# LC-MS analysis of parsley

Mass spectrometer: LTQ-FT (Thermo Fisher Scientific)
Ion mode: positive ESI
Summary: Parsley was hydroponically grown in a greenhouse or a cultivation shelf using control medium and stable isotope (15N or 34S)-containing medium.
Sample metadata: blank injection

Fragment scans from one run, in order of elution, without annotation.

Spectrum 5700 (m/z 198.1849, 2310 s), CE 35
66.9814 | 17; 68.9989 | 47; 71.0184 | 9; 71.9685 | 16; 79.0252 | 20; 80.9332 | 55; 82.9876 | 100; 84.9619 | 8; 85.9944 | 18; 91.0792 | 5; 92.9708 | 39; 94.9451 | 43; 96.0740 | 8; 97.0355 | 84; 100.0345 | 37; 102.0266 | 4; 104.9528 | 3; 107.0797 | 54; 109.0907 | 12; 114.0153 | 30; 121.0538 | 50; 123.0531 | 4; 124.9839 | 19; 128.1069 | 25; 134.9877 | 15; 137.1669 | 6; 138.1106 | 9; 138.9885 | 12; 142.0031 | 8; 156.0446 | 17; 156.9837 | 9; 163.0664 | 12; 180.0489 | 25

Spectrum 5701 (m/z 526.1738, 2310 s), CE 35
245.2756 | 55; 381.3725 | 36; 413.9477 | 40; 427.7212 | 45; 428.4037 | 33; 471.1510 | 87; 479.7877 | 54; 481.1176 | 45; 483.0475 | 45; 507.7226 | 26; 508.4435 | 100; 510.9508 | 47

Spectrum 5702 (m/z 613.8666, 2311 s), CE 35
270.0316 | 30; 356.0118 | 19; 357.1822 | 39; 399.1733 | 100; 468.0948 | 42; 508.2377 | 35; 554.0677 | 19; 572.7785 | 50; 578.1038 | 17; 583.1720 | 53; 587.5807 | 51; 590.5007 | 59; 596.3415 | 24

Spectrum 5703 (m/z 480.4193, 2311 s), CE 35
315.1749 | 24; 403.8669 | 14; 414.1317 | 94; 417.0496 | 45; 438.9034 | 48; 445.0453 | 81; 452.9810 | 41; 462.7825 | 12; 470.9334 | 100

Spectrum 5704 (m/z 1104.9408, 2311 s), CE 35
1086.7465 | 100

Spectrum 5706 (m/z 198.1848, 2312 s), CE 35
66.9499 | 16; 68.9528 | 47; 70.0969 | 4; 71.0035 | 8; 71.9719 | 19; 78.9782 | 23; 80.8718 | 40; 82.9797 | 100; 84.9800 | 6; 85.8751 | 16; 90.9893 | 4; 92.9494 | 37; 94.9834 | 37; 95.9688 | 7; 97.0187 | 88; 98.9236 | 4; 99.9759 | 35; 106.9775 | 48; 108.9338 | 6; 110.9745 | 31; 111.9504 | 3; 114.1012 | 32; 121.0716 | 44; 124.0315 | 9; 125.0048 | 22; 128.0924 | 25; 135.0888 | 10; 137.1511 | 6; 138.0916 | 8; 139.0862 | 9; 142.1450 | 8; 156.0947 | 8; 156.9835 | 6; 163.1045 | 14; 180.1976 | 22; 181.0674 | 6

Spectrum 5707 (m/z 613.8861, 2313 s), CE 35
213.0710 | 43; 298.6990 | 53; 496.7515 | 43; 568.1024 | 100; 577.5001 | 51; 593.6703 | 36; 595.2643 | 64; 597.1033 | 74; 604.7856 | 71

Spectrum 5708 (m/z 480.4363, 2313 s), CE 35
223.0993 | 18; 333.9272 | 32; 336.2190 | 13; 349.3043 | 47; 353.8913 | 38; 373.0837 | 61; 385.2501 | 42; 400.0168 | 29; 405.4535 | 26; 407.1871 | 59; 420.9831 | 33; 433.8831 | 28; 436.7017 | 22; 437.8514 | 22; 452.8827 | 24; 458.7477 | 48; 461.8775 | 36; 463.0371 | 100; 466.0695 | 50

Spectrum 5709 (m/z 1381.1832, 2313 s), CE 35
1272.9723 | 100; 1357.6466 | 62

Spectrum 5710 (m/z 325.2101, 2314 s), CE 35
213.1635 | 3; 268.1165 | 37; 269.2471 | 100; 279.0731 | 4; 307.1772 | 4

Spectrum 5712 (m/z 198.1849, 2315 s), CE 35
66.9388 | 17; 68.9831 | 42; 70.9925 | 14; 71.9530 | 17; 79.0063 | 23; 80.8889 | 44; 82.9477 | 91; 84.0952 | 4; 84.9385 | 8; 85.9428 | 25; 92.9948 | 48; 95.0008 | 53; 96.1254 | 13; 97.0794 | 100; 100.0431 | 36; 107.0562 | 49; 108.9542 | 14; 110.9397 | 29; 114.0755 | 28; 121.1065 | 41; 124.0554 | 9; 125.0787 | 19; 128.1191 | 30; 134.9699 | 13; 139.0719 | 7; 142.1402 | 9; 157.0177 | 5; 163.1547 | 19; 169.8937 | 3; 181.1717 | 7

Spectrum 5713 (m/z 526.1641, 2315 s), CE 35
408.0831 | 100; 428.0665 | 51; 434.8826 | 29; 450.0814 | 26; 482.9551 | 71; 484.9525 | 100; 516.8347 | 100
